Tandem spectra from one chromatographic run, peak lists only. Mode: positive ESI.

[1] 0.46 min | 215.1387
#Product m/z	RelativeIntensity
76.0401	0.06
84.0465	0.04
86.0906	0.05
116.0699	0.07
124.0383	0.06
129.1044	0.05
131.9751	0.06
132.1001	0.05
132.9606	0.05
146.0044	0.05
152.0701	0.04
155.0712	0.06
157.0098	0.07
170.9656	0.07
171.0353	0.06
184.0759	0.05
193.0063	0.08
215.1377	1.00

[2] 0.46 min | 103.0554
#Product m/z	RelativeIntensity
102.0543	0.15
102.9284	0.10
103.0569	1.00

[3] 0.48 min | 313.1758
#Product m/z	RelativeIntensity
85.0663	0.07
86.0987	0.17
119.0513	0.12
123.0451	0.11
132.1011	0.53
136.0778	0.45
137.0779	0.08
147.0424	0.12
149.1326	0.10
165.0553	0.38
166.0857	0.08
182.0796	1.00
183.0831	0.23
209.0482	0.07
247.9838	0.08
250.1077	0.08
265.2478	0.08
294.0967	0.14

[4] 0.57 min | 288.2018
#Product m/z	RelativeIntensity
86.1023	0.19
114.8773	0.12
120.0786	0.12
125.0477	0.12
144.0721	0.15
158.0889	0.14
171.1130	0.16
175.1152	0.26
184.1287	0.14
186.1276	0.22
187.1054	0.19
222.0422	0.12
230.1087	0.12
231.0870	0.15
270.0836	0.16
271.1990	0.15
272.1640	0.20
288.2000	1.00

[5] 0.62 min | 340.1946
#Product m/z	RelativeIntensity
86.0987	0.20
130.0537	0.05
132.1023	1.00
133.1062	0.06
157.0718	0.05
159.0702	0.07
166.0895	0.11
175.1075	0.24
176.0883	0.06
181.0152	0.06
189.0872	0.05
198.0760	0.06
235.1078	0.06
240.0556	0.06
296.2024	0.06
311.1897	0.10
338.1813	0.13
340.1960	0.28

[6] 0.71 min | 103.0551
#Product m/z	RelativeIntensity
88.0262	0.07
95.0517	0.06
103.0559	1.00

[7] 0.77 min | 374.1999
#Product m/z	RelativeIntensity
84.0441	0.85
101.0793	0.66
118.0892	0.57
147.0730	0.59
147.1060	0.74
166.0768	0.57
187.1113	0.56
201.1201	0.69
212.1000	0.57
215.1383	0.89
228.1366	1.00
243.1334	0.92
247.1274	0.92
249.0536	0.57
262.1047	0.71
339.2498	0.56
356.1684	0.95
357.1750	0.64

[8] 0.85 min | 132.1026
#Product m/z	RelativeIntensity
77.0393	0.04
84.9594	0.02
86.0978	0.76
87.1009	0.09
103.0560	0.29
104.0549	0.04
114.9884	0.03
121.0133	0.05
122.0227	0.05
129.0322	0.06
132.1032	1.00

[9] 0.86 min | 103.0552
#Product m/z	RelativeIntensity
77.0400	0.08
84.9633	0.14
103.0554	1.00

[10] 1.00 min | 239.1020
#Product m/z	RelativeIntensity
85.1024	0.14
87.0369	0.11
111.0756	0.12
119.0497	0.11
136.0765	1.00
143.0788	0.11
147.0394	0.15
148.9701	0.09
165.0582	0.71
166.0544	0.29
182.0811	0.64
185.1312	0.25
189.0838	0.11
193.0945	0.43
194.0993	0.10
198.0506	0.12
207.1017	0.12
209.0557	0.12

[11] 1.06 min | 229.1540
#Product m/z	RelativeIntensity
84.9644	0.11
111.0544	0.08
117.0537	0.06
127.0886	0.07
130.0452	0.05
141.0083	0.07
144.0097	0.05
147.1154	0.10
157.1089	0.06
160.9747	0.05
167.0230	0.06
179.9963	0.07
183.1466	0.16
184.1505	0.08
188.1094	0.08
209.0951	0.05
213.1270	0.06
229.1564	1.00

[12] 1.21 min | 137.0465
#Product m/z	RelativeIntensity
119.0332	0.06
120.9931	0.03
137.0458	1.00

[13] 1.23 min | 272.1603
#Product m/z	RelativeIntensity
82.0556	0.10
85.0760	0.12
86.0984	0.11
127.0860	0.33
155.0808	0.57
156.0852	0.06
157.1353	0.10
166.0895	0.38
185.1322	0.32
208.1113	0.12
215.1052	0.07
215.1356	0.36
226.0510	0.09
231.1171	0.13
235.8954	0.11
253.0347	0.09
262.1268	0.08
272.1570	1.00

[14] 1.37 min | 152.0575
#Product m/z	RelativeIntensity
135.0156	0.08
135.0343	0.15
136.0137	0.10
152.0563	1.00

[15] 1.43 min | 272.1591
#Product m/z	RelativeIntensity
85.0682	0.14
104.0528	0.14
110.0722	0.20
127.0882	0.75
128.0901	0.36
130.9992	0.15
138.9210	0.13
155.0616	0.24
155.0810	0.66
157.1387	0.15
159.0257	0.36
164.9856	0.12
200.9627	0.15
215.1353	0.59
216.0628	0.14
234.0750	0.14
255.1501	0.15
272.1573	1.00

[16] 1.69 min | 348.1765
#Product m/z	RelativeIntensity
86.0980	0.80
120.0647	0.20
143.1194	0.20
173.1300	0.53
183.1122	0.36
185.0951	0.21
200.1435	0.55
201.1231	1.00
203.1029	0.60
216.0986	0.43
228.1337	0.40
229.1179	0.67
230.1190	0.22
231.0963	0.89
234.1039	0.21
247.1212	0.24
329.1816	0.30
330.1615	0.50

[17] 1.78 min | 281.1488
#Product m/z	RelativeIntensity
86.0990	0.13
110.0720	0.14
116.0733	0.11
120.0824	0.47
129.1047	0.13
136.0768	1.00
137.0777	0.19
166.0853	0.11
172.0782	0.11
175.0906	0.19
177.1011	0.26
182.0826	0.18
200.0712	0.21
205.0987	0.15
221.0915	0.14
246.0776	0.19
263.0987	0.28
281.1478	0.68

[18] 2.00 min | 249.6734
#Product m/z	RelativeIntensity
84.0825	0.05
86.0982	1.00
87.0993	0.12
116.0718	0.06
129.1040	0.06
130.0906	0.05
140.0857	0.04
147.1103	0.04
156.0763	0.13
158.0916	0.20
170.0614	0.06
175.1200	0.47
176.1167	0.04
199.1799	0.60
200.1833	0.07
227.1750	0.29
228.1760	0.05
241.1495	0.04

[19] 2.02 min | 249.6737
#Product m/z	RelativeIntensity
84.0822	0.11
86.0986	1.00
87.1009	0.05
110.0720	0.08
116.0712	0.07
120.0825	0.05
129.1042	0.06
140.0845	0.08
147.0778	0.07
156.0784	0.09
175.1186	0.35
199.1809	0.71
200.1837	0.11
209.1041	0.05
227.1750	0.28
228.1820	0.06
230.1468	0.05
248.0960	0.05

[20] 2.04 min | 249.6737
#Product m/z	RelativeIntensity
84.0827	0.05
86.0986	1.00
110.0739	0.11
112.0898	0.06
116.0716	0.07
129.1017	0.08
130.0499	0.04
130.0978	0.09
156.0755	0.11
158.0912	0.05
175.1189	0.33
199.1796	0.54
200.1786	0.06
227.1767	0.19
228.1743	0.07
230.1531	0.05
248.1082	0.04
248.1522	0.07

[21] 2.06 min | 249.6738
#Product m/z	RelativeIntensity
86.0980	1.00
87.1024	0.06
110.0719	0.16
115.0923	0.07
129.1010	0.15
130.0539	0.07
147.1086	0.07
156.0762	0.10
166.0606	0.06
175.1190	0.39
176.0713	0.08
176.1225	0.07
199.1804	0.32
200.1828	0.06
215.1457	0.07
227.1762	0.23
241.1519	0.06
248.1648	0.07

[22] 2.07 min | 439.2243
#Product m/z	RelativeIntensity
110.0732	0.09
143.1185	0.11
169.1311	0.05
171.1125	0.30
212.1023	0.04
213.1237	0.13
215.1384	0.17
221.1034	0.04
227.1042	0.13
230.1156	0.06
267.1078	0.06
327.1650	0.04
354.1719	1.00
354.6729	0.27
355.1754	0.05
378.1400	0.04
389.6839	0.05
439.2255	0.21

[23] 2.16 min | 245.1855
#Product m/z	RelativeIntensity
83.8982	0.03
84.0841	0.03
86.0987	0.94
87.1000	0.05
98.0626	0.02
101.1154	0.02
116.0720	0.04
129.1022	0.09
130.0856	0.07
132.1042	0.08
148.0905	0.02
157.1078	0.03
178.1316	0.02
199.1812	0.07
201.0994	0.02
236.1330	0.02
242.7422	0.02
245.1833	1.00

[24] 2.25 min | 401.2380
#Product m/z	RelativeIntensity
86.0979	0.19
110.0735	0.06
116.0729	0.06
129.1036	0.14
159.0909	0.06
173.0912	0.24
199.1803	0.15
201.1225	0.09
215.1388	0.12
217.1151	0.07
227.1716	0.06
229.1181	0.11
229.1544	1.00
230.1573	0.11
279.1331	0.06
285.1545	0.07
393.2071	0.08
401.2328	0.14

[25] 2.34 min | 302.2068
#Product m/z	RelativeIntensity
86.0980	0.54
116.0697	0.06
118.0876	0.09
129.1032	0.08
132.1029	0.14
143.1178	0.70
144.1214	0.07
157.1344	0.29
171.1123	1.00
172.1173	0.12
185.1275	1.00
186.1317	0.11
189.1217	0.22
201.1250	0.08
203.1364	0.06
231.1700	0.10
244.1629	0.06
302.2048	0.52

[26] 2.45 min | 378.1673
#Product m/z	RelativeIntensity
86.0980	0.45
110.0739	0.14
120.0805	0.37
136.0748	0.19
150.0589	0.19
185.0912	0.31
200.1305	0.16
201.1253	0.47
213.0873	0.26
229.1187	0.32
259.1683	0.13
263.1381	0.36
301.1128	0.17
323.1959	0.17
341.2104	0.16
359.2124	0.17
376.1800	0.12
378.1669	1.00

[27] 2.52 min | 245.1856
#Product m/z	RelativeIntensity
84.0816	0.04
86.0586	0.03
86.0985	1.00
87.1017	0.06
116.0644	0.03
129.1004	0.05
130.0500	0.03
132.1034	0.13
147.1160	0.04
149.0840	0.03
155.0894	0.03
159.0898	0.06
162.1482	0.04
175.1242	0.03
181.1020	0.03
183.1012	0.03
200.0891	0.03
245.1839	0.71

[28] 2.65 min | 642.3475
#Product m/z	RelativeIntensity
198.1246	0.18
226.1189	0.41
227.1205	0.06
245.1109	0.16
258.1046	0.06
272.1617	0.12
284.1950	0.07
342.1649	0.35
355.1624	0.22
357.1724	0.06
455.2174	0.09
472.2395	0.69
473.2467	0.19
525.2748	0.06
639.3727	0.25
640.3728	0.17
640.4384	0.11
642.3431	1.00

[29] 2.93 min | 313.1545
#Product m/z	RelativeIntensity
84.0830	0.03
86.0979	0.10
103.0555	0.03
120.0817	1.00
121.0845	0.11
129.1041	0.10
130.0497	0.03
149.0601	0.03
156.0726	0.03
166.0878	0.14
167.0822	0.02
217.1345	0.03
241.1717	0.02
247.2435	0.03
267.1503	0.04
311.2492	0.03
311.2949	0.03
313.1526	0.54

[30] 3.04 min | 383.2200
#Product m/z	RelativeIntensity
84.0827	0.17
86.0979	0.35
116.0717	0.19
120.0806	0.48
121.0831	0.14
129.1013	0.16
130.0842	0.15
147.1148	0.33
159.0937	0.24
187.1437	0.15
196.1439	0.20
214.1539	0.34
215.1380	0.22
260.1079	0.23
261.1600	0.14
380.8849	0.14
381.2208	0.14
383.2179	1.00

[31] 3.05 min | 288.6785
#Product m/z	RelativeIntensity
86.1006	0.08
110.0719	0.55
111.0744	0.12
116.0720	1.00
116.8507	0.06
117.0765	0.11
178.1368	0.11
183.1553	0.09
183.1935	0.06
215.1337	0.06
217.1470	0.10
223.0909	0.05
223.1558	0.22
224.1554	0.09
251.1513	0.46
252.1530	0.06
257.1315	0.07
287.1304	0.06

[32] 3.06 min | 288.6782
#Product m/z	RelativeIntensity
86.0979	0.21
93.0463	0.05
110.0730	0.74
116.0713	1.00
117.0780	0.05
159.0636	0.05
159.0939	0.05
159.1203	0.04
178.1341	0.18
179.1367	0.06
203.0742	0.06
206.1257	0.08
217.1508	0.12
223.1528	0.30
224.1584	0.06
241.1324	0.05
251.1498	0.45
252.1541	0.11

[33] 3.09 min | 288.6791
#Product m/z	RelativeIntensity
86.0975	0.24
110.0714	0.33
111.0759	0.04
112.0876	0.03
116.0719	1.00
117.0740	0.07
123.0579	0.03
159.0921	0.03
166.0877	0.02
178.1327	0.16
178.8607	0.02
179.1377	0.02
184.1481	0.02
217.1503	0.07
223.1554	0.23
251.1489	0.42
252.1586	0.08
272.1740	0.03

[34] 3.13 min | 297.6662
#Product m/z	RelativeIntensity
84.0811	0.20
86.0980	0.35
88.0406	0.32
102.0357	0.21
110.0720	0.94
116.0718	0.87
120.0822	0.38
178.1321	0.26
199.1755	0.19
201.1211	1.00
202.1253	0.23
206.1257	0.24
223.1536	0.77
234.1241	0.32
239.0571	0.20
251.1481	0.46
280.1475	0.28
296.1416	0.71

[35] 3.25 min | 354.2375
#Product m/z	RelativeIntensity
86.0992	0.34
102.0563	0.11
110.0730	0.32
120.0801	0.13
130.0669	0.20
132.0801	0.26
144.0829	0.22
159.0927	0.53
160.1323	0.13
170.0611	0.20
171.0789	0.11
251.1494	0.16
257.1850	0.59
258.1831	0.10
335.1383	0.70
336.1500	0.09
352.1612	0.28
354.2392	1.00

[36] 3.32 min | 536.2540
#Product m/z	RelativeIntensity
86.0981	0.37
120.0818	0.32
129.1003	0.17
130.0652	0.12
136.0740	0.10
159.0889	0.32
182.0900	0.09
187.0832	0.09
213.1241	0.11
215.1378	0.12
260.1298	0.10
263.1384	0.09
317.1116	0.10
326.2059	0.11
393.2111	0.13
410.6961	0.10
534.2451	0.13
536.2554	1.00

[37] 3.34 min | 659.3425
#Product m/z	RelativeIntensity
120.0826	0.10
141.1061	0.10
159.0906	0.08
169.0988	0.20
183.1158	0.09
215.1398	0.08
217.1328	0.07
227.1028	0.24
230.1143	0.07
268.1659	0.12
315.1595	0.08
344.1808	0.48
345.1852	0.09
491.2510	0.10
544.2612	0.08
656.2885	0.09
656.3669	0.14
659.3423	1.00

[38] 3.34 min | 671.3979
#Product m/z	RelativeIntensity
86.0993	0.14
180.1016	0.10
185.1657	0.17
199.1060	0.16
213.1621	0.16
215.1381	0.20
227.0998	0.25
340.1894	0.13
358.1968	0.64
359.2002	0.15
430.2710	0.10
459.2449	0.15
668.3025	0.13
669.3246	0.16
669.3740	0.14
669.8136	0.10
669.8842	0.13
671.3973	1.00

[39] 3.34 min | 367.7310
#Product m/z	RelativeIntensity
86.0979	0.82
120.0815	0.54
129.1003	0.26
132.1035	0.37
157.1325	0.80
158.1418	0.21
159.0936	0.25
171.1142	0.29
175.1150	0.23
185.1286	0.39
207.1242	0.32
235.1183	1.00
251.1424	0.22
263.1380	0.42
276.1678	0.21
306.1510	0.28
366.1315	0.30
366.2188	0.34

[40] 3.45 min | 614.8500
#Product m/z	RelativeIntensity
86.0989	0.89
120.0822	0.38
159.0938	0.32
197.1282	0.29
201.1220	0.31
215.1393	0.33
229.1163	0.52
229.1553	0.42
244.1307	0.39
285.1572	0.36
302.1405	0.32
341.1810	0.79
384.2277	0.35
442.2635	0.31
612.2573	0.38
612.3696	0.56
613.3256	0.42
614.8546	1.00

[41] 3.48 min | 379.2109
#Product m/z	RelativeIntensity
86.0981	0.13
107.0520	0.13
110.0746	0.13
114.0140	0.14
116.0686	0.12
120.0832	0.21
129.1025	0.15
136.0755	0.21
145.1025	0.17
159.0941	0.14
161.0996	0.15
170.0601	0.20
215.0692	0.12
218.0980	0.12
231.0392	0.12
272.1314	0.16
307.1701	0.14
379.2148	1.00

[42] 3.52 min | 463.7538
#Product m/z	RelativeIntensity
86.0984	0.08
101.0711	0.03
120.0801	0.06
129.1030	0.03
148.0603	0.06
169.1319	0.05
195.1102	0.05
197.1277	0.07
199.1110	0.03
217.1315	0.10
227.1012	0.08
245.1136	1.00
246.1186	0.07
341.7007	0.05
342.1806	0.07
441.2532	0.04
455.2651	0.12
463.7544	0.06

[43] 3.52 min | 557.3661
#Product m/z	RelativeIntensity
86.0977	0.23
136.0772	0.16
143.1174	0.27
171.1149	0.43
189.1199	0.25
199.1458	0.13
215.1400	0.20
228.1315	0.17
229.1529	0.13
270.1814	0.58
271.1856	0.12
288.1927	0.35
360.1915	0.13
369.2527	0.44
426.2641	0.13
554.2704	0.17
555.6024	0.14
557.3652	1.00

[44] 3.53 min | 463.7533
#Product m/z	RelativeIntensity
84.0460	0.05
86.0985	0.07
120.0812	0.06
129.1018	0.04
169.1334	0.10
197.1264	0.09
199.1041	0.03
209.0910	0.05
217.1335	0.08
227.1017	0.05
245.1132	1.00
246.1177	0.11
294.1791	0.03
341.6992	0.04
342.1785	0.08
427.2665	0.04
455.2628	0.05
463.7502	0.07

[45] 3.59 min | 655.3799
#Product m/z	RelativeIntensity
86.0994	0.50
147.0781	1.00
169.1317	0.27
173.1282	0.34
201.1224	0.30
212.0988	0.37
215.1385	0.32
229.1598	0.31
280.1661	0.37
402.2727	0.25
471.2566	0.98
472.2598	0.46
513.2985	0.25
584.3518	0.43
652.3478	0.58
653.3043	0.30
653.3438	0.34
655.3709	0.69

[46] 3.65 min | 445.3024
#Product m/z	RelativeIntensity
86.0985	0.94
136.0752	0.23
157.0739	0.18
159.0929	0.32
166.0889	0.25
173.1293	0.56
201.1229	0.64
226.1147	0.19
229.1534	0.29
243.1259	0.20
245.1867	0.61
257.1894	0.20
314.2068	0.45
326.2070	1.00
438.2195	0.21
438.2477	0.19
443.2726	0.21
445.3021	0.31

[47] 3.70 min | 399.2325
#Product m/z	RelativeIntensity
84.0474	0.12
86.0981	0.24
101.0717	0.22
116.0718	1.00
117.0741	0.05
120.0821	0.07
169.1308	0.08
197.1283	0.19
217.1318	0.09
226.1185	0.10
227.1041	0.27
245.1305	0.09
255.1078	0.05
307.1678	0.05
317.2069	0.05
335.1557	0.05
341.6916	0.10
342.1831	0.08

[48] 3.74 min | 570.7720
#Product m/z	RelativeIntensity
86.0981	0.62
120.0799	0.61
183.1442	0.28
199.1086	0.29
199.1747	0.29
201.1276	0.21
209.0901	0.23
209.1387	0.22
213.0820	0.21
213.1207	0.36
227.1088	0.25
279.1414	0.24
302.1493	1.00
303.1527	0.29
461.7209	0.35
462.2155	0.52
568.3292	0.36
570.7770	0.22

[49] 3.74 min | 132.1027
#Product m/z	RelativeIntensity
86.0977	1.00
87.0954	0.08
101.0194	0.05
112.0290	0.14
113.9562	0.07
117.0156	0.07
122.0195	0.08
132.1020	1.00

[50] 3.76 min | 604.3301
#Product m/z	RelativeIntensity
86.0987	0.24
120.0814	0.38
201.1218	0.44
215.1363	0.31
227.1254	0.21
229.1526	0.35
263.1327	0.28
287.1406	0.20
333.1873	0.24
344.1872	0.23
407.2232	0.20
428.2151	0.42
601.2057	0.23
601.2876	0.30
601.8152	0.18
602.3364	0.36
602.7985	0.25
604.3313	1.00

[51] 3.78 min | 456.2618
#Product m/z	RelativeIntensity
86.0976	1.00
102.0562	0.26
120.0811	0.36
132.1035	0.65
215.1387	0.19
229.1181	0.18
229.1501	0.23
231.1738	0.25
257.1860	0.68
258.1888	0.24
302.1555	0.19
341.1752	0.21
367.7122	0.31
444.9519	0.18
454.1974	0.21
454.2743	0.21
454.6711	0.20
456.2558	0.33

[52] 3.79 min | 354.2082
#Product m/z	RelativeIntensity
86.0994	1.00
132.1024	0.19
138.0665	0.26
166.0648	0.13
183.1510	0.13
199.1442	0.17
223.0483	0.12
226.0978	0.14
229.1521	0.49
251.1519	0.27
279.1442	0.14
295.0930	0.13
300.1141	0.15
347.6800	0.14
348.1685	0.15
350.1475	0.17
352.2297	0.20
354.2108	0.78

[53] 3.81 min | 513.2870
#Product m/z	RelativeIntensity
84.0472	0.05
86.0983	0.16
120.0822	0.07
126.0216	0.05
171.1495	0.25
199.1445	0.35
217.1333	0.07
245.1121	1.00
246.1156	0.13
342.1813	0.09
405.7111	0.05
414.2182	0.46
414.7197	0.26
427.2737	0.05
455.2672	0.08
478.2623	0.10
496.2690	0.06
513.2897	0.06

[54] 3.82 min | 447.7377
#Product m/z	RelativeIntensity
86.0983	0.34
116.0660	0.06
120.0797	0.07
129.1021	0.06
153.0657	0.05
171.1124	0.07
185.1029	0.14
199.0884	0.05
205.1005	0.07
211.1456	0.06
227.0854	0.09
229.1551	0.09
254.1549	0.10
279.1679	0.11
284.1982	0.10
340.1576	0.06
383.2298	0.06
447.7363	1.00

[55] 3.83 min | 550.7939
#Product m/z	RelativeIntensity
86.0986	0.11
136.0745	0.16
155.0837	0.21
159.0921	0.17
183.1480	0.13
217.1363	0.13
229.1547	0.11
230.1127	1.00
231.1118	0.18
235.1434	0.28
245.1336	0.17
263.1390	0.30
365.2234	0.12
419.7330	0.18
496.2748	0.12
497.2676	0.15
547.7846	0.15
548.2903	0.15

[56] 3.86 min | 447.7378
#Product m/z	RelativeIntensity
86.0976	0.10
120.0801	0.04
130.0642	0.03
171.1158	0.03
199.0894	0.06
201.1276	0.03
227.0799	0.06
229.1522	0.03
230.1271	0.03
254.1583	0.05
279.1707	0.03
284.1940	0.04
302.1527	0.03
303.1502	0.03
326.1631	0.03
369.2278	0.03
441.2328	0.03
447.7363	1.00

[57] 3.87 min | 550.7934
#Product m/z	RelativeIntensity
86.0976	0.13
120.0825	0.11
129.1038	0.09
133.0592	0.08
136.0777	0.20
155.0814	0.14
183.1508	0.08
211.1553	0.07
217.1320	0.16
230.1126	1.00
231.1128	0.12
235.1406	0.09
245.1331	0.09
263.1407	0.27
337.2191	0.23
419.7278	0.10
526.9915	0.18
548.2943	0.08

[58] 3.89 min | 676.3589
#Product m/z	RelativeIntensity
86.0968	0.18
120.0824	0.12
147.0747	0.14
186.0860	0.14
213.1235	0.14
215.1397	0.17
244.1274	0.24
296.1630	0.17
300.1530	0.16
341.1808	1.00
342.1874	0.21
353.2513	0.14
419.2361	0.12
451.2061	0.30
536.2151	0.14
673.8192	0.16
674.3530	0.15
676.3527	0.28

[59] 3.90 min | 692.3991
#Product m/z	RelativeIntensity
86.0978	0.13
120.0831	0.11
147.1163	0.12
155.0799	0.35
199.1804	0.17
215.1008	0.13
227.1740	0.20
244.1633	0.21
254.1505	0.16
300.1532	0.17
302.0951	0.12
312.1543	0.11
468.2516	0.12
579.3116	0.82
579.8162	0.35
690.3370	0.12
690.3921	0.16
692.3997	1.00

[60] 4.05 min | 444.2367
#Product m/z	RelativeIntensity
86.0981	0.11
87.1029	0.03
115.0866	0.03
116.0710	1.00
136.0771	0.10
137.0661	0.03
139.1176	0.03
155.0815	0.05
217.1322	0.13
233.1329	0.04
245.1282	0.04
252.1275	0.04
261.1233	0.08
274.1186	0.03
330.1629	0.10
387.2076	0.04
399.2124	0.03
400.2055	0.04

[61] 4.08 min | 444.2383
#Product m/z	RelativeIntensity
116.0720	1.00
117.0774	0.10
136.0749	0.15
155.0835	0.14
211.1430	0.08
216.1437	0.07
217.1345	0.10
245.0987	0.06
245.1303	0.08
252.1313	0.06
261.1223	0.06
322.1227	0.06
330.1652	0.11
337.2243	0.10
372.7059	0.08
373.2134	0.06
386.7116	0.06
405.2293	0.06

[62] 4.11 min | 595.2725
#Product m/z	RelativeIntensity
227.1460	0.03
337.2559	0.07
462.2686	0.07
480.2743	0.08
498.2797	0.03
500.2067	0.04
518.2189	0.10
519.2222	0.05
536.2347	0.36
537.2388	0.08
538.2349	0.03
554.2459	1.00
555.2491	0.28
556.2409	0.10
572.2572	0.41
573.2585	0.06
574.2588	0.03
575.2584	0.03

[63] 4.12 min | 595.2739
#Product m/z	RelativeIntensity
120.0804	0.03
126.0247	0.05
462.2621	0.07
463.2726	0.02
480.2816	0.04
498.2755	0.02
500.2151	0.03
518.2222	0.04
519.2221	0.02
536.2371	0.24
537.2350	0.05
538.2360	0.04
554.2449	1.00
555.2482	0.23
556.2469	0.05
557.2620	0.02
572.2546	0.37
573.2568	0.12

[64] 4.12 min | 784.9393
#Product m/z	RelativeIntensity
126.0239	0.32
148.0068	0.23
208.0675	0.20
211.1477	0.12
337.2516	0.32
355.2642	0.21
413.2663	0.13
462.2706	0.54
480.2776	1.00
481.2796	0.70
482.2744	0.18
484.2403	0.19
502.2659	0.43
516.2928	0.26
534.3284	0.12
538.2772	0.66
539.2925	0.34
783.4352	0.13

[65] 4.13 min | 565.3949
#Product m/z	RelativeIntensity
118.0877	0.05
120.0806	0.03
171.1483	0.06
175.1181	0.05
199.1439	0.07
245.1109	0.10
342.1807	0.07
344.1826	0.14
345.1809	0.03
405.2105	0.04
427.2721	0.05
463.7555	0.08
516.2472	0.03
534.1895	0.05
552.2038	0.05
562.2285	0.05
563.3295	0.04
565.3955	1.00

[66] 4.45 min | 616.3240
#Product m/z	RelativeIntensity
129.0972	0.15
183.1150	0.14
197.1240	0.20
221.1044	0.11
415.1888	0.12
458.7525	0.15
462.2671	0.11
481.2629	0.11
523.2833	0.31
538.2778	0.17
545.8020	0.22
553.2155	0.12
567.8146	0.12
594.3124	0.13
594.8203	0.18
608.3450	0.16
613.9689	0.16
616.3278	1.00

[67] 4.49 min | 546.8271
#Product m/z	RelativeIntensity
86.0982	0.35
101.0726	0.19
116.0727	1.00
129.1052	0.17
197.1278	0.24
227.1031	0.35
229.1541	0.22
342.1751	0.18
343.1837	0.20
425.2591	0.32
425.7689	0.20
433.7859	0.18
489.2986	0.21
492.3200	0.21
526.9943	0.22
534.2228	0.20
544.2708	0.75
545.2657	0.37

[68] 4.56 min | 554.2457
#Product m/z	RelativeIntensity
110.0721	0.01
138.0667	0.01
337.2524	0.01
355.2719	0.01
444.6812	0.01
482.2052	0.01
500.2183	0.11
501.2171	0.02
502.2130	0.01
518.2230	0.08
519.2244	0.02
536.2360	0.08
537.2397	0.03
538.2242	0.01
538.2503	0.01
538.2999	0.01
552.2305	0.01
554.2456	1.00

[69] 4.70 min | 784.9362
#Product m/z	RelativeIntensity
148.0021	0.15
213.1623	0.14
337.2507	0.36
395.2508	0.15
413.2717	0.14
462.2652	1.00
463.2743	0.18
480.2785	0.37
481.2791	0.12
484.2531	0.25
498.2841	0.26
499.2942	0.15
501.2153	0.17
502.2527	0.16
516.3028	0.31
520.2720	0.26
538.2794	0.72
554.2459	0.18

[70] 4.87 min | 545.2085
#Product m/z	RelativeIntensity
120.0799	0.28
154.9330	0.16
314.2272	0.17
355.2564	0.42
393.2072	0.22
409.1850	0.28
411.2177	0.59
429.2303	0.21
447.2428	0.23
485.1420	0.15
507.9853	0.15
526.9967	0.16
527.1336	0.18
527.1986	0.61
528.1968	0.54
543.1899	0.33
543.5528	0.21
545.2037	1.00

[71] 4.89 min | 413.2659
#Product m/z	RelativeIntensity
134.0030	0.05
139.1484	0.06
148.1232	0.05
159.1190	0.10
160.1239	0.05
161.1263	0.05
173.1338	0.05
195.1024	0.08
253.1882	0.06
255.1125	0.05
299.2314	0.05
326.1493	0.05
355.2568	0.06
366.1967	0.06
380.1998	0.06
410.0760	0.08
411.2885	0.05
413.2649	1.00

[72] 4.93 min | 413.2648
#Product m/z	RelativeIntensity
118.0852	0.05
195.1170	0.06
197.0777	0.07
219.1284	0.05
226.1113	0.06
242.8506	0.06
259.1270	0.09
263.1597	0.07
270.0685	0.08
303.2439	0.06
338.2105	0.09
351.2656	0.09
365.1877	0.07
402.7366	0.07
409.7817	0.06
411.2214	0.16
411.2820	0.08
413.2665	1.00

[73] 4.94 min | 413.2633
#Product m/z	RelativeIntensity
122.0315	0.08
123.1165	0.07
173.1293	0.07
194.1904	0.07
226.1378	0.07
232.9257	0.07
248.2255	0.07
251.3038	0.11
254.1815	0.07
267.2172	0.12
278.1448	0.10
347.6505	0.09
350.2114	0.07
350.2708	0.08
392.7102	0.08
397.2357	0.08
397.3082	0.07
413.2671	1.00

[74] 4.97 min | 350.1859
#Product m/z	RelativeIntensity
84.0417	0.24
85.0273	0.25
102.0615	0.13
129.0789	0.11
130.0509	0.54
144.0965	0.14
145.0628	0.19
170.0269	0.12
189.0883	0.11
203.1783	0.14
209.1351	0.11
234.1531	0.53
235.1507	0.13
277.2171	0.16
313.1741	0.14
329.1764	0.14
341.6754	0.11
350.1817	1.00

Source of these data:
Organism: Mus musculus
Mass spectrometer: maXis
Preparation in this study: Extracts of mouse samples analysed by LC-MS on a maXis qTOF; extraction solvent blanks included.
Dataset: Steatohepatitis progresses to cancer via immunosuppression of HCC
